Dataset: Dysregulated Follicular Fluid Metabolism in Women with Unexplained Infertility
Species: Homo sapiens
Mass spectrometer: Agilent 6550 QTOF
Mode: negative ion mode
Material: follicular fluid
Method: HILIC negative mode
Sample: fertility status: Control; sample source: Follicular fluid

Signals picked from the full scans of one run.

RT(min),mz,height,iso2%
14.46,291.029,7.7e2,-
14.46,442.064,5.6e2,-
14.46,263.882,3.7e2,-
14.46,372.100,3.6e2,-
14.48,173.837,4.6e2,-
14.48,109.027,4.6e2,-
14.48,661.319,3.4e2,-
14.50,290.075,1.1e3,-
14.50,445.065,7.4e2,-
14.50,122.021,4.3e2,-
14.50,224.833,3.0e2,-
14.56,176.831,1.2e3,-
14.56,217.023,4.3e2,-
14.56,502.064,4.2e2,-
14.56,428.120,4.1e2,-
14.56,457.175,3.8e2,-
14.56,164.031,3.0e2,-
14.57,330.073,5.6e2,-
14.57,343.102,5.5e2,-
14.57,260.809,4.7e2,-
14.57,450.061,4.4e2,-
14.57,375.888,4.4e2,-
14.61,487.061,7.7e2,-
14.61,274.095,6.6e2,-
14.61,277.049,5.9e2,-
14.61,473.065,5.5e2,-
14.61,245.092,4.9e2,-
14.61,369.094,4.3e2,-
14.61,212.920,3.9e2,-
14.61,504.202,3.8e2,-
14.61,545.238,3.7e2,-
14.61,633.116,3.6e2,-
14.61,433.059,3.5e2,-
14.61,476.207,3.5e2,-
14.63,361.092,8.9e2,-
14.63,190.994,5.7e2,-
14.63,310.087,5.0e2,-
14.63,196.044,4.8e2,-
14.63,309.040,4.8e2,-
14.63,275.100,4.4e2,-
14.63,643.104,3.2e2,-
14.64,102.052,1.1e3,-
14.64,208.928,9.3e2,-
14.64,524.561,3.7e2,-
14.64,339.115,3.5e2,-
14.66,150.884,4.0e2,-
14.66,405.172,3.6e2,-
14.66,175.834,3.5e2,-
14.66,330.992,3.4e2,-
14.68,277.045,5.6e2,-
14.68,401.123,5.2e2,-
14.68,178.024,4.1e2,-
14.69,485.170,4.6e2,-
14.69,125.896,3.8e2,-
14.69,235.003,3.1e2,-
14.75,122.021,5.2e2,-
14.75,401.072,3.6e2,-
14.77,254.038,6.3e2,-
14.77,421.089,5.7e2,-
14.77,268.076,5.4e2,-
14.77,212.923,5.0e2,-
14.77,318.054,5.0e2,-
14.77,378.083,4.4e2,-
14.77,261.884,4.3e2,-
14.77,187.937,4.3e2,-
14.77,501.061,4.1e2,-
14.77,372.099,4.0e2,-
14.77,448.212,3.1e2,-
14.79,147.005,6.5e2,-
14.79,263.100,5.2e2,-
14.79,335.124,4.9e2,-
14.79,545.242,3.9e2,-
14.80,487.055,7.8e2,-
14.80,126.018,5.4e2,-
14.80,432.123,4.9e2,-
14.80,445.178,4.5e2,-
14.80,343.065,4.1e2,-
14.80,110.021,4.1e2,-
14.80,437.195,3.9e2,-
14.84,261.050,7.8e2,-
14.84,442.098,6.1e2,-
14.84,501.169,5.1e2,-
14.84,179.837,4.1e2,-
14.84,118.976,3.4e2,-
14.86,245.090,7.5e2,-
14.86,618.291,3.2e2,-
14.87,267.066,1.6e3,-
14.87,279.035,4.6e2,-
14.87,233.999,4.2e2,-
14.87,436.563,3.7e2,-
14.87,132.895,3.3e2,-
14.89,290.058,9.3e2,-
14.89,298.027,6.2e2,-
14.89,190.994,6.1e2,-
14.89,232.920,5.4e2,-
14.89,153.016,4.9e2,-
14.89,217.023,4.8e2,-
14.89,415.103,4.4e2,-
14.89,387.095,4.4e2,-
14.89,263.043,4.2e2,-
14.89,259.912,3.7e2,-
14.89,386.144,3.5e2,-
14.89,370.107,3.2e2,-
14.95,375.094,9.3e2,-
14.95,250.069,7.0e2,-
14.95,309.108,4.9e2,-
14.95,397.163,4.8e2,-
14.95,260.914,4.6e2,-
14.95,574.270,4.5e2,-
14.95,474.209,4.2e2,-
14.95,130.886,4.1e2,-
14.95,305.111,3.5e2,-
14.95,178.980,3.0e2,-
14.97,196.050,8.3e2,-
14.97,432.131,6.5e2,-
14.97,218.059,5.8e2,-
14.97,198.870,5.6e2,-
14.97,208.908,5.6e2,-
14.97,255.011,5.5e2,-
14.97,424.087,5.4e2,-
14.97,292.098,4.9e2,-
14.97,437.067,4.3e2,-
14.97,324.027,3.8e2,-
14.97,403.172,3.5e2,-
14.98,297.021,1.1e3,-
14.98,547.069,4.2e2,-
14.98,217.102,3.9e2,-
14.98,405.100,3.7e2,-
14.98,544.206,3.5e2,-
15.00,191.011,1.1e3,-
15.00,220.059,8.8e2,-
15.00,215.024,7.1e2,-
15.00,354.138,5.2e2,-
15.00,177.905,4.5e2,-
15.00,276.971,4.1e2,-
15.00,450.093,3.6e2,-
15.04,196.046,7.8e2,-
15.04,442.064,7.2e2,-
15.04,135.891,6.0e2,-
15.04,369.094,4.9e2,-
15.04,276.926,4.7e2,-
15.04,219.042,3.2e2,-
15.05,251.032,1.2e3,-
15.05,234.916,7.0e2,-
15.05,383.171,5.2e2,-
15.05,449.087,3.1e2,-
15.07,129.016,8.6e2,-
15.07,412.106,6.5e2,-
15.07,162.037,4.6e2,-
15.07,516.556,4.2e2,-
15.07,518.058,4.0e2,-
15.07,731.015,3.8e2,-
15.07,314.141,3.7e2,-
15.07,633.115,3.3e2,-
15.09,256.053,6.1e2,-
15.09,306.051,5.8e2,-
15.09,419.070,5.5e2,-
15.09,310.091,5.4e2,-
15.09,460.161,4.5e2,-
15.09,450.062,4.0e2,-
15.15,425.080,7.1e2,-
15.15,473.059,6.1e2,-
15.16,443.090,9.9e2,-
15.16,167.016,8.1e2,-
15.16,118.026,5.8e2,-
15.16,323.065,4.6e2,-
15.16,217.099,4.2e2,-
15.18,328.009,3.8e2,-
15.18,157.858,3.5e2,-
15.20,431.116,7.9e2,-
15.20,277.045,7.7e2,-
15.20,291.029,7.5e2,-
15.20,147.025,7.0e2,-
15.20,354.053,6.2e2,-
15.20,297.075,5.1e2,-
15.20,123.898,4.5e2,-
15.20,343.065,4.5e2,-
15.20,175.834,4.0e2,-
15.20,396.095,3.5e2,-
15.20,401.113,3.1e2,-
15.24,524.054,5.7e2,-
15.24,474.162,5.1e2,-
15.24,404.131,4.9e2,-
15.24,207.028,4.4e2,-
15.24,443.164,3.6e2,-
15.24,405.164,3.3e2,-
15.25,502.199,8.3e2,-
15.25,442.094,6.5e2,-
15.25,354.133,5.1e2,-
15.25,332.067,4.6e2,-
15.25,135.889,4.3e2,-
15.25,178.027,3.5e2,-
15.27,170.013,4.4e2,-
15.27,164.922,3.9e2,-
15.27,309.108,3.4e2,-
15.27,351.115,3.2e2,-
15.27,532.195,3.1e2,-
15.29,415.100,6.4e2,-
15.29,257.919,4.5e2,-
15.29,332.106,4.3e2,-
15.29,542.194,3.3e2,-
15.34,275.043,9.3e2,-
15.34,306.053,4.8e2,-
15.34,263.883,3.3e2,-
15.36,159.008,6.9e2,-
15.36,616.052,6.0e2,-
15.36,273.032,5.0e2,-
15.36,442.134,4.7e2,-
15.36,451.571,3.5e2,-
15.36,363.136,3.3e2,-
15.38,367.055,4.6e2,-
15.38,318.053,4.5e2,-
15.38,203.053,3.4e2,-
15.39,238.046,5.6e2,-
15.39,279.065,5.3e2,-
15.39,401.124,5.1e2,-
15.39,504.194,3.2e2,-
15.39,150.884,3.2e2,-
15.43,389.106,1.4e3,-
15.43,190.011,8.7e2,-
15.43,147.005,5.7e2,-
15.43,208.908,5.2e2,-
15.43,220.142,4.9e2,-
15.43,174.011,4.2e2,-
15.43,442.564,4.0e2,-
15.43,314.138,3.7e2,-
15.47,402.132,1.4e3,-
15.47,365.042,4.7e2,-
15.47,328.012,4.5e2,-
15.47,177.903,3.5e2,-
15.48,378.085,5.2e2,-
15.48,298.028,4.6e2,-
15.48,383.173,4.5e2,-
15.48,475.170,4.3e2,-
15.54,391.095,8.9e2,-
15.54,254.040,6.7e2,-
15.54,179.051,5.0e2,-
15.54,164.923,4.9e2,-
15.54,476.206,3.6e2,-
15.54,339.115,3.4e2,-
15.56,193.045,1.3e3,-
15.56,487.060,7.7e2,-
15.56,432.131,5.0e2,-
15.56,203.793,5.0e2,-
15.56,401.069,4.9e2,-
15.56,396.096,3.6e2,-
15.56,339.026,3.5e2,-
15.57,289.063,8.7e2,-
15.57,518.054,5.3e2,-
15.57,450.058,5.2e2,-
15.57,130.885,4.1e2,-
15.57,515.056,3.9e2,-
15.57,352.111,3.8e2,-
15.57,109.026,3.6e2,-
15.57,587.252,3.3e2,-
15.59,174.046,6.5e2,-
15.59,171.016,6.1e2,-
15.59,236.100,5.7e2,-
15.59,257.919,5.3e2,-
15.59,260.813,5.0e2,-
15.59,154.864,5.0e2,-
15.59,311.163,4.4e2,-
15.59,403.171,4.1e2,-
15.59,429.072,3.8e2,-
15.59,516.209,3.2e2,-
15.59,125.896,3.2e2,-
15.63,215.021,7.5e2,-
15.63,473.165,6.5e2,-
15.63,405.172,5.1e2,-
15.63,296.025,4.1e2,-
15.64,387.099,5.0e2,-
15.64,309.166,4.6e2,-
15.64,433.060,4.3e2,-
15.64,192.054,3.9e2,-
15.64,514.200,3.3e2,-
15.64,101.020,3.3e2,-
15.64,525.247,3.3e2,-
15.66,218.061,8.1e2,-
15.66,354.139,7.2e2,-
15.66,263.046,5.3e2,-
15.66,524.561,3.5e2,-
15.68,275.046,1.3e3,-
15.68,445.060,7.3e2,-
15.68,306.056,6.8e2,-
15.68,330.074,5.2e2,-
15.68,185.871,5.0e2,-
15.68,279.067,4.4e2,-
15.68,130.962,4.3e2,-
15.68,473.565,3.6e2,-
15.68,188.051,3.5e2,-
15.68,443.163,3.5e2,-
15.74,367.057,5.8e2,-
15.74,297.081,5.2e2,-
15.74,268.076,5.0e2,-
15.74,421.084,5.0e2,-
15.74,332.069,4.8e2,-
15.74,485.168,4.3e2,-
15.74,170.015,4.1e2,-
15.74,528.216,4.0e2,-
15.74,203.051,4.0e2,-
15.75,177.035,1.9e3,-
15.75,350.115,1.0e3,-
15.75,433.163,6.9e2,-
15.75,487.055,6.7e2,-
15.75,375.892,6.0e2,-
15.75,386.143,4.1e2,-
15.75,504.200,4.1e2,-
15.75,633.114,3.1e2,-
15.77,501.169,6.9e2,-
15.77,306.053,6.5e2,-
15.77,419.111,5.6e2,-
15.77,229.112,5.4e2,-
15.77,318.055,4.9e2,-
15.77,275.099,4.7e2,-
15.77,114.999,4.3e2,-
15.77,236.075,4.3e2,-
15.77,424.078,3.8e2,-
15.82,193.048,9.2e2,-
15.82,215.025,9.2e2,-
15.82,574.268,5.3e2,-
15.82,403.134,4.9e2,-
15.82,403.168,4.3e2,-
15.82,601.232,4.2e2,-
15.82,278.061,3.4e2,-
15.82,516.550,3.4e2,-
15.84,208.930,1.1e3,-
15.84,321.071,7.8e2,-
15.84,208.910,7.0e2,-
15.84,203.795,5.9e2,-
15.84,530.242,5.4e2,-
15.84,334.130,5.0e2,-
15.84,153.016,4.8e2,-
15.84,445.180,4.2e2,-
15.84,428.118,4.1e2,-
15.84,399.105,3.5e2,-
15.86,225.038,8.2e2,-
15.86,334.135,5.5e2,-
15.86,343.103,5.4e2,-
15.86,198.868,4.4e2,-
15.86,525.243,4.1e2,-
15.86,209.025,4.1e2,-
15.86,339.025,3.2e2,-
15.87,373.895,1.3e3,-
15.87,321.066,7.6e2,-
15.87,220.058,6.8e2,-
15.87,261.886,6.4e2,-
15.87,129.052,5.6e2,-
15.87,219.043,5.3e2,-
15.87,118.977,5.2e2,-
15.87,429.066,4.2e2,-
15.87,109.026,4.1e2,-
15.87,360.128,4.1e2,-
15.93,442.064,7.1e2,-
15.93,317.020,6.2e2,-
15.95,174.050,8.6e2,-
15.95,237.055,5.7e2,-
15.95,276.925,4.8e2,-
15.95,387.092,4.4e2,-
15.95,799.116,3.2e2,-
15.97,168.831,9.1e2,-
15.97,333.100,7.5e2,-
15.97,474.163,5.0e2,-
15.97,419.069,4.0e2,-
15.97,217.102,4.0e2,-
15.97,475.168,3.6e2,-
15.98,291.030,9.0e2,-
15.98,502.202,6.0e2,-
15.98,297.077,5.0e2,-
15.98,126.018,4.5e2,-
16.02,529.239,1.2e3,-
16.02,291.025,7.5e2,-
16.02,121.026,4.5e2,-
16.02,255.012,4.2e2,-
16.02,154.865,4.0e2,-
16.02,518.052,3.7e2,-
16.04,187.067,7.2e2,-
16.04,138.016,6.4e2,-
16.04,330.073,6.1e2,-
16.04,273.027,5.1e2,-
16.04,328.011,5.0e2,-
16.05,137.030,8.6e2,-
16.05,360.098,7.0e2,-
16.05,401.125,5.6e2,-
16.05,254.015,5.5e2,-
16.05,367.051,3.9e2,-
16.05,305.040,3.3e2,-
16.05,513.171,3.2e2,-
16.07,633.117,5.3e2,-
16.07,130.886,3.9e2,-
16.13,174.046,6.5e2,-
16.13,415.101,5.6e2,-
16.13,349.078,5.6e2,-
16.13,424.085,5.2e2,-
16.13,192.956,4.0e2,-
16.13,437.195,3.4e2,-
16.15,471.159,8.0e2,-
16.15,310.090,6.0e2,-
16.15,174.009,5.6e2,-
16.15,343.103,5.2e2,-
16.15,376.095,4.8e2,-
